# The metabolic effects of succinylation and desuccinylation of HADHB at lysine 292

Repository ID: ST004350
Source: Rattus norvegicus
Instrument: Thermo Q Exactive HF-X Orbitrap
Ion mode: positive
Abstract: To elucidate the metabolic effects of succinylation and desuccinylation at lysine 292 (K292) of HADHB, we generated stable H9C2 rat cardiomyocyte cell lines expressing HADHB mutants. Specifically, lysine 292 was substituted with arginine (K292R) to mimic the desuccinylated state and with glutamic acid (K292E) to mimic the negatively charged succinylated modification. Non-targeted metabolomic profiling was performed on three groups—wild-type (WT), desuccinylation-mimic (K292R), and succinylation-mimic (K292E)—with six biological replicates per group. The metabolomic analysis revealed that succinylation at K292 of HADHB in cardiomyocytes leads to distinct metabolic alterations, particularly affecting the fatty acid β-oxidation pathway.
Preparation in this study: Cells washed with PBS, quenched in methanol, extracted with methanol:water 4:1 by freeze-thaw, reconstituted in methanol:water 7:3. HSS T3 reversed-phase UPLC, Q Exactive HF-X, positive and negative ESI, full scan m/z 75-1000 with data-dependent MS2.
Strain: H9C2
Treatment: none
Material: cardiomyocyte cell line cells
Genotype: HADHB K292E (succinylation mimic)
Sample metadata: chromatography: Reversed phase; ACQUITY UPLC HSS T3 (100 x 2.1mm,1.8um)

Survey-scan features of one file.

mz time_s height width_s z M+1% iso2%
214.0247 83 1.3e6 3 - - -
593.2503 83 1.2e6 6 - - -
220.0019 83 1.1e6 3 - - -
180.9040 83 1.1e6 7 - - -
320.8658 83 9.7e5 7 - - -
270.9334 83 8.6e5 13 - - -
222.1128 83 8.0e5 5 - - -
256.2641 83 8.0e5 5 - - -
149.0963 83 7.7e5 5 - - -
226.6290 83 2.4e6 4 - - -
175.0868 83 1.8e6 6 - - -
183.9752 83 1.4e6 8 - - -
243.0738 83 1.4e6 4 - - -
610.1866 83 1.4e6 7 - - -
253.1181 83 1.2e6 5 - - -
210.1287 83 1.0e6 10 - - -
404.0259 83 9.2e5 10 - - -
102.0378 83 8.4e5 7 - - -
183.1011 83 7.6e5 6 - - -
142.0263 84 2.0e6 18 - - -
205.0087 84 1.6e6 11 - - -
130.0327 84 1.6e6 12 - - -
188.1652 84 1.3e6 5 - - -
98.0970 84 1.3e6 12 - - -
200.7655 84 1.1e6 7 - - -
163.0614 84 1.0e6 4 - - -
235.1114 84 1.0e6 6 - - -
307.0635 84 1.0e6 7 - - -
255.0414 84 7.7e5 5 - - -
112.0761 84 7.1e5 10 - - -
519.1421 85 1.5e6 6 - - -
317.1147 85 1.1e6 7 - - -
215.1264 85 8.9e5 9 - - -
229.9071 85 8.5e5 5 - - -
115.0869 85 8.1e5 10 - - -
158.0811 85 7.5e5 4 - - -
285.0832 86 1.5e6 6 - - -
656.2835 86 1.4e6 4 - - -
236.9569 86 1.2e6 10 - - -
220.0640 86 1.0e6 9 - - -
75.0574 86 8.8e5 7 - - -
205.0863 86 1.3e6 12 - - -
267.1339 86 1.2e6 4 - - -
109.5220 86 1.0e6 12 - - -
151.0969 87 4.7e6 10 - - -
76.0400 87 4.5e6 96 - - -
136.0220 88 6.2e6 205 - - -
81.5212 88 5.3e6 20 - - -
147.1129 88 5.0e6 103 - - -
240.4487 88 3.8e6 24 - - -
115.9646 88 1.3e6 10 - - -
233.0585 88 1.1e6 16 - - -
113.0965 88 1.1e6 15 - - -
122.0604 88 1.0e6 12 - - -
294.9775 88 9.2e5 7 - - -
76.0650 88 8.9e5 7 - - -
143.0701 88 8.0e5 7 - - -
165.0905 88 7.5e5 6 - - -
98.5126 89 8.2e6 161 - - -
198.0037 89 3.2e6 75 - - -
117.1024 89 3.1e6 334 - - -
268.1574 89 3.0e6 4 - - -
168.1234 89 1.9e6 7 - - -
207.0601 89 1.7e6 7 - - -
98.0607 89 1.4e6 10 - - -
227.0460 89 1.3e6 7 - - -
200.0230 89 1.8e6 17 - - -
368.0724 89 1.7e6 8 - - -
142.1227 89 1.2e6 22 - - -
217.1801 89 1.1e6 20 - - -
163.1245 89 1.1e6 4 - - -
89.0796 89 1.1e6 13 - - -
151.0054 89 8.9e5 8 - - -
346.0902 90 9.4e6 6 1 16 -
119.0358 90 5.8e6 8 - - -
161.0189 90 4.7e6 13 - - -
389.1315 90 4.2e6 9 - - -
99.5126 90 2.0e6 28 - - -
125.0212 90 1.6e6 16 - - -
137.0591 91 7.2e6 9 - - -
378.1333 91 6.6e6 13 - - -
186.1182 91 3.7e6 50 - - -
506.2024 91 1.5e6 11 - - -
313.2350 91 1.4e6 29 - - -
137.0711 91 1.4e6 19 - - -
158.9863 91 1.3e6 17 - - -
112.8963 91 1.1e6 8 - - -
113.9639 92 5.7e6 59 - - -
249.1259 92 3.4e6 13 - - -
206.0674 92 2.7e6 8 - - -
410.0434 92 2.0e6 7 - - -
100.0399 92 1.2e6 11 - - -
109.0514 92 1.1e6 7 - - -
109.0765 92 8.2e5 7 - - -
233.1503 92 9.2e6 12 - - -
219.1341 92 4.4e6 16 - - -
116.0531 92 3.8e6 12 - - -
268.0508 92 3.2e6 4 - - -
348.9907 92 2.3e6 6 - - -
240.7831 92 1.5e6 13 - - -
